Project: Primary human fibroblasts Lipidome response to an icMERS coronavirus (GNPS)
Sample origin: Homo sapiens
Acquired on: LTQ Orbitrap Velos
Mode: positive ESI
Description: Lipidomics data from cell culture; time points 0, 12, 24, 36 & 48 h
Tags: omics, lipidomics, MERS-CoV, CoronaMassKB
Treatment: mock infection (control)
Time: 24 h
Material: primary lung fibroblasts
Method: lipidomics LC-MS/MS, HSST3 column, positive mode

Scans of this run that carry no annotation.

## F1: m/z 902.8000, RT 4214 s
#ProductMz;abundance
601.6797;294
602.6721;897
603.6338;999
604.6261;398
605.6445;376
631.6511;33
867.9312;112
884.0923;31
885.0118;161
885.9205;964

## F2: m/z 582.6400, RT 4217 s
#ProductMz;abundance
563.9177;999
564.9368;47

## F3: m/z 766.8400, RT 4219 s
#ProductMz;abundance
625.6337;106
730.8932;87
731.9012;143
747.9714;50
748.9451;999
749.8561;85

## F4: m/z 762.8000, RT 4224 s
#ProductMz;abundance
184.0730;999
185.0764;108
186.0770;45

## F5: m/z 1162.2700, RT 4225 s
#ProductMz;abundance
580.6384;486
581.6413;999
582.6448;500

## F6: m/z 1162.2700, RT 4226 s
#ProductMz;abundance
580.7935;512
581.7404;999
582.7078;533

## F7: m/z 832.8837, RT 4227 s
#ProductMz;abundance
184.0482;55
281.1067;51
355.1182;148
356.1223;32
546.7458;52
576.7344;48
580.4286;33
691.9249;72
758.8662;30
773.0546;72
773.8416;68
775.0050;59
777.0193;61
796.9940;54
797.9470;43
799.1416;36
800.9985;31
814.9779;999
815.9440;332

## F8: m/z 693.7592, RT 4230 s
#ProductMz;abundance
476.5623;43
633.6461;56
635.8119;33
647.8566;102
658.9855;31
674.9688;85
675.9147;335
676.8615;999

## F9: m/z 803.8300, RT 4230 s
#ProductMz;abundance
97.1014;39
109.1011;51
111.1170;41
114.0913;44
123.1163;41
184.0729;999
185.0765;126
284.2952;31
785.8367;153

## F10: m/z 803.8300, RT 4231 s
#ProductMz;abundance
184.0233;86
519.6858;33
551.5082;40
662.8119;55
729.8969;46
743.7191;106
745.9559;64
747.7878;131
761.8964;30
768.0012;98
768.9036;64
772.0043;101
785.9576;999
787.0132;111

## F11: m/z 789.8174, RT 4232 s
#ProductMz;abundance
184.0788;375
185.0574;36
505.6766;38
604.7257;107
715.9073;38
729.7570;90
730.9521;51
731.8816;56
747.9554;33
753.9508;113
755.0842;46
757.8834;49
770.9043;176
771.9467;999
772.8994;250

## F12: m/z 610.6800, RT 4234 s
#ProductMz;abundance
352.6522;86
353.6537;130
591.9978;999
593.0234;48

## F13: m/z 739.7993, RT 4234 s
#ProductMz;abundance
132.1383;207
296.3311;106
352.3936;103
590.6597;70
608.6694;999
609.6739;137

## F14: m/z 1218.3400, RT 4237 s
#ProductMz;abundance
608.6692;475
609.6730;999
610.6767;579
611.6798;51

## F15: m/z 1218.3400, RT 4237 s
#ProductMz;abundance
608.9636;540
609.8562;999
610.7460;481

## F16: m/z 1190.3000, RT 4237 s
#ProductMz;abundance
296.3314;30
580.6389;520
581.6420;970
582.6456;458
608.6694;473
609.6734;999
610.6769;532

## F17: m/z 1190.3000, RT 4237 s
#ProductMz;abundance
580.8221;471
581.7726;944
582.7529;442
608.8342;477
609.8157;999
610.7815;543

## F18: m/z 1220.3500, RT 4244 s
#ProductMz;abundance
608.6699;175
609.6727;692
610.6765;999
611.6797;676
612.6827;163

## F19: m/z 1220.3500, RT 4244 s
#ProductMz;abundance
608.8651;174
609.8623;668
610.8209;999
611.7922;659
612.7686;183

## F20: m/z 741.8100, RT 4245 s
#ProductMz;abundance
132.1381;158
133.1414;58
608.6691;47
609.6722;371
610.6761;999

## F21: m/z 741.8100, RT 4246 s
#ProductMz;abundance
608.8842;52
609.9006;380
610.8094;999
723.9121;31

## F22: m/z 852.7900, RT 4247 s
#ProductMz;abundance
550.6077;81
551.6349;266
552.6169;580
553.5693;620
577.6514;226
578.6204;885
579.5962;999
580.6199;82
581.6389;62
606.6202;47
607.6414;73
835.0120;43
835.8907;163

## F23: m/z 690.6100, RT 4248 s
#ProductMz;abundance
193.1943;33
295.3310;33
365.6758;43
369.4477;485
370.4406;936
371.4399;542
392.7088;35
393.6984;36
549.7527;84
562.6807;33
564.8351;40
577.3408;51
592.8563;33
596.7885;37
605.8830;37
606.8381;54
614.5728;70
630.6359;68
632.8029;266
640.9444;58
645.9399;38
646.9255;74
648.9641;37
654.5928;103
655.8572;45
657.9451;34
658.8451;88
661.9261;68
662.9361;46
672.0169;361
672.8803;999
673.8202;886

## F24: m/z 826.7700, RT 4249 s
#ProductMz;abundance
523.5868;37
524.5950;127
525.5900;109
551.6450;260
552.6477;900
553.6036;999
580.6821;75
581.6566;100
808.9703;65

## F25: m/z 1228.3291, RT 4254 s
#ProductMz;abundance
608.8009;999
609.7753;836
610.6323;40
611.6665;70
620.7790;775
621.7677;957
624.7236;252
634.7989;30
638.6562;162
652.6946;209
667.8246;38
680.7328;67
800.9784;30
1097.3464;38
1169.5858;37
1193.2766;61
1197.2626;37
1211.3931;219

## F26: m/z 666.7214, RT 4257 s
#ProductMz;abundance
108.0238;64
135.0702;70
177.9772;68
282.3142;127
283.3161;78
293.2116;71
310.3459;108
311.2942;339
338.3761;276
339.3803;213
352.3905;200
353.3967;275
354.3619;84
354.4002;107
356.3874;574
356.7712;67
357.3916;999
358.3941;409
360.8412;72
475.1609;67
497.2692;79
509.2572;74
592.6362;116
593.4465;66
606.5303;83
631.5609;73
648.7286;193

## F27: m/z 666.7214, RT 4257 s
#ProductMz;abundance
310.3852;71
311.3306;143
354.6514;78
479.9754;51
535.3549;45
576.9031;60
578.6547;71
606.7192;103
607.7352;46
608.6973;58
609.7282;168
610.7371;469
620.8214;48
622.7636;40
630.7120;58
631.7033;199
648.0656;357
648.8072;999
649.7372;402

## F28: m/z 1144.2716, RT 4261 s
#ProductMz;abundance
325.3474;21
536.6741;21
608.7814;42
639.4825;20
665.7552;29
689.5652;28
791.1603;22
819.9042;31
873.9827;21
883.8999;24
891.6265;25
892.6514;99
900.2518;28
903.8694;22
905.1801;23
970.1925;33
978.3148;27
985.4053;28
1011.2384;25
1013.1981;29
1014.5437;27
1016.1324;21
1030.4772;22
1042.4320;29
1068.2765;35
1084.2391;141
1086.3472;32
1099.2371;43
1101.2805;28
1108.3396;20
1110.2998;32
1112.3607;75
1126.3546;224
1127.2744;143
1135.4178;23
1144.2834;999

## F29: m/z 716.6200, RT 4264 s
#ProductMz;abundance
369.4197;497
370.4139;999
371.4172;596
378.4039;36
448.6747;55
476.7771;33
505.7371;47
518.7247;35
547.7021;31
575.6478;94
656.9095;31
658.8406;63
673.8395;32
680.8187;32
683.8429;43
687.0048;32
697.8776;271
698.9008;480
699.7681;443

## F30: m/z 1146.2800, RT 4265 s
#ProductMz;abundance
538.6362;527
552.6649;83
594.8196;70
608.7772;999
894.0975;30
1086.2167;36
1128.2511;183

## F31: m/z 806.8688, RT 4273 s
#ProductMz;abundance
109.1009;25
184.0730;712
185.0780;40
217.1222;66
246.1854;61
437.1432;117
438.1471;84
534.5951;34
640.6704;78
788.8714;42
806.8805;999

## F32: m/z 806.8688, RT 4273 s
#ProductMz;abundance
184.0602;172
217.1664;61
327.3192;38
437.3080;168
438.3074;77
507.5646;37
535.5372;52
538.7903;54
563.7995;39
640.8793;137
708.8787;60
730.8912;102
731.9225;54
734.9236;196
746.9529;61
747.6482;69
748.7727;64
749.8760;37
750.8889;126
754.1019;96
760.9763;49
763.7030;35
771.0342;127
772.0079;389
774.9591;42
787.9297;57
788.9926;999
789.9727;775

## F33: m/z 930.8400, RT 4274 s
#ProductMz;abundance
578.6268;39
579.6848;40
580.6768;55
581.7397;37
601.5955;45
603.6624;33
604.6730;32
605.6851;69
606.6803;164
607.6808;136
627.6476;50
628.6769;190
629.6608;226
630.6874;168
631.7028;193
632.7053;42
633.7246;55
656.7248;64
657.6833;76
895.9816;145
913.0609;150
913.9583;999
914.6807;40

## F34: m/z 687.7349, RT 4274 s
#ProductMz;abundance
151.0925;32
165.1375;64
193.2073;38
207.1462;40
267.3109;33
295.1837;51
337.3573;64
351.3763;76
365.3939;59
407.4712;85
418.4867;94
421.4819;84
431.2190;45
432.3136;92
433.3528;36
449.5153;105
463.5528;138
477.4970;147
491.7191;114
505.6536;121
519.6042;143
533.6531;92
547.6648;134
561.6685;130
575.7670;99
585.7474;35
589.7458;116
603.7645;132
613.6223;31
617.7538;107
629.7734;48
631.8478;112
660.9789;48
669.7710;999
670.8625;45

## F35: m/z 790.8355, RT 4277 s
#ProductMz;abundance
184.0256;75
492.6799;55
535.7147;78
563.6062;57
605.9608;74
606.6880;305
650.7408;70
679.8097;36
717.9453;186
731.6870;86
733.9381;39
735.8633;72
738.9915;91
755.9148;121
756.9401;999
757.8474;31
759.8727;38
761.8466;41
773.8840;424
774.8925;274

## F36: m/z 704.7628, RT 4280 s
#ProductMz;abundance
184.0813;82
284.3339;467
309.3798;58
356.4148;32
435.5186;35
563.6442;52
579.3813;79
606.8101;34
620.8203;37
630.8047;33
644.8255;36
646.0083;34
646.8718;88
658.7646;36
660.8516;45
668.8078;92
669.8231;168
672.8719;39
673.9825;49
674.9228;58
675.8535;34
685.9315;154
686.8926;781
687.8610;999
688.4673;32

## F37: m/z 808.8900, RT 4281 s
#ProductMz;abundance
184.0731;999
204.1388;50
246.1846;108
790.8187;49

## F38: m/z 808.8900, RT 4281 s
#ProductMz;abundance
184.0457;76
485.5746;32
736.8752;66
749.7095;65
750.8745;37
753.7281;87
764.7821;36
773.0518;99
773.9369;114
790.9642;999
791.9476;122

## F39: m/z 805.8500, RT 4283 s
#ProductMz;abundance
95.0855;47
124.9997;45
184.0731;999
185.0764;138
217.1223;69
267.2674;36
437.1439;101
787.8544;33

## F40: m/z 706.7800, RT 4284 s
#ProductMz;abundance
184.0308;58
284.3166;66
285.3008;44
328.3650;70
340.4133;54
341.3971;54
342.3950;32
356.4213;137
370.4167;40
646.6277;35
671.8042;51
688.1918;104
689.0176;381
689.8589;999
